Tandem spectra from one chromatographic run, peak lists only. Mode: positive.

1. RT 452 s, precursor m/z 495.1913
mz;Abundance
439.1259;100.0
369.1810;98.5
495.1880;74.9
313.1186;55.5
181.0251;31.0
283.1079;18.6
195.0406;11.8
179.0458;11.2
127.0149;10.8
209.0561;7.7
383.0632;6.4
227.0455;5.5

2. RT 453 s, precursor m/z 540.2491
mz;Abundance
495.1881;100.0
439.1260;59.3
369.1811;35.7
313.1185;14.2
283.1078;4.4
181.0252;4.1

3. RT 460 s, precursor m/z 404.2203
mz;Abundance
341.1681;100.0
359.1845;78.4
387.1272;56.6
386.2033;41.0
323.2104;14.6
195.0887;13.2
319.1295;12.2
372.3493;11.9
274.2703;10.6
325.2851;10.1
301.1122;9.8
155.1245;9.2
369.2167;9.1
346.2352;8.5
169.0077;8.4
327.2331;8.0
121.0541;7.8
309.1846;7.6
307.2510;7.6
191.1251;6.9
330.2267;6.4
241.1757;6.2
277.2888;6.1
286.3541;6.1
113.0536;5.9
175.1508;5.8
395.3920;5.8
306.2820;5.8

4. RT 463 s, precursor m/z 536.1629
mz;Abundance
299.0605;100.0
281.0500;72.5
149.0442;56.1
415.0348;46.8
344.9748;22.3
359.0270;16.4
167.0546;12.1
221.0832;12.0
341.0164;10.1
223.0624;9.2
184.0724;6.7
326.9639;6.0
239.0940;5.5

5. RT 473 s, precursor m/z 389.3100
mz;Abundance
333.1067;100.0
330.2189;33.2
332.1554;31.4
312.1778;24.6
144.9582;18.7
329.2219;13.6
371.2190;12.5
84.9682;12.1
344.1777;8.8
311.2391;6.1
210.1332;5.3
331.2808;4.3
326.1693;4.1

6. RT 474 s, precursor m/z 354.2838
mz;Abundance
103.0492;100.0
175.0141;81.7
337.1773;41.4
336.1947;11.9
309.1895;6.8

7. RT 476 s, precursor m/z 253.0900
mz;Abundance
235.2024;100.0
211.0221;36.0
195.0721;27.0
217.1767;26.2
193.0949;14.8
207.2620;11.1
236.1019;8.5
141.1499;7.4
175.1864;5.9
151.1746;5.1
210.2172;4.3

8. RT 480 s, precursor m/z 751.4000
mz;Abundance
185.1274;100.0
186.1310;50.0
116.0702;17.9
230.1848;17.5
522.2249;10.9
187.1330;10.5
231.1889;10.3
508.2093;9.2
751.4026;7.4
507.2090;7.4
521.2217;5.3
117.0730;4.3
232.1912;4.2

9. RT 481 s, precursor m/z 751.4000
mz;Abundance
619.3101;100.0
605.3048;78.6
676.2676;52.2
567.3074;52.1
566.3199;40.4
185.0262;36.7
618.3245;36.6
565.3470;35.3
522.2898;21.6
186.0156;21.0
607.4105;19.7
564.3517;15.9
733.5266;14.6
230.1186;13.9
604.4790;12.9
521.2713;12.8
508.2639;12.5
617.3267;12.0
603.8064;11.4
507.2676;10.5
664.3354;10.2
606.3530;9.9
674.4069;8.4
231.2186;8.3
706.6277;7.7
245.2163;7.0
257.1419;6.1
681.5172;5.8

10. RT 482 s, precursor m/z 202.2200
mz;Abundance
142.0929;100.0
185.0974;48.6
184.0921;26.5
160.9725;12.2
159.9796;8.0
114.0321;8.0
161.9104;7.2
175.9344;4.5
158.1818;4.4

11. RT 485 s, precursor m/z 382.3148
mz;Abundance
103.0476;100.0
175.0180;71.1
337.2539;66.9
364.2750;41.9
365.2650;26.4
346.1812;10.8
322.0197;6.0
319.1399;5.9
338.3914;5.8
324.2222;4.6
347.0883;4.1

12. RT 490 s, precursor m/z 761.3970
mz;Abundance
619.3405;100.0
617.2943;55.5
201.0286;37.4
615.2978;15.3
242.1528;9.3
729.4110;6.8
686.5245;5.9
576.4869;5.8
297.1873;4.6
198.9680;4.3

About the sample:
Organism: Mus musculus
Mass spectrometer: LTQ Orbitrap Velos
Time: 4 days
Material: lung
Method: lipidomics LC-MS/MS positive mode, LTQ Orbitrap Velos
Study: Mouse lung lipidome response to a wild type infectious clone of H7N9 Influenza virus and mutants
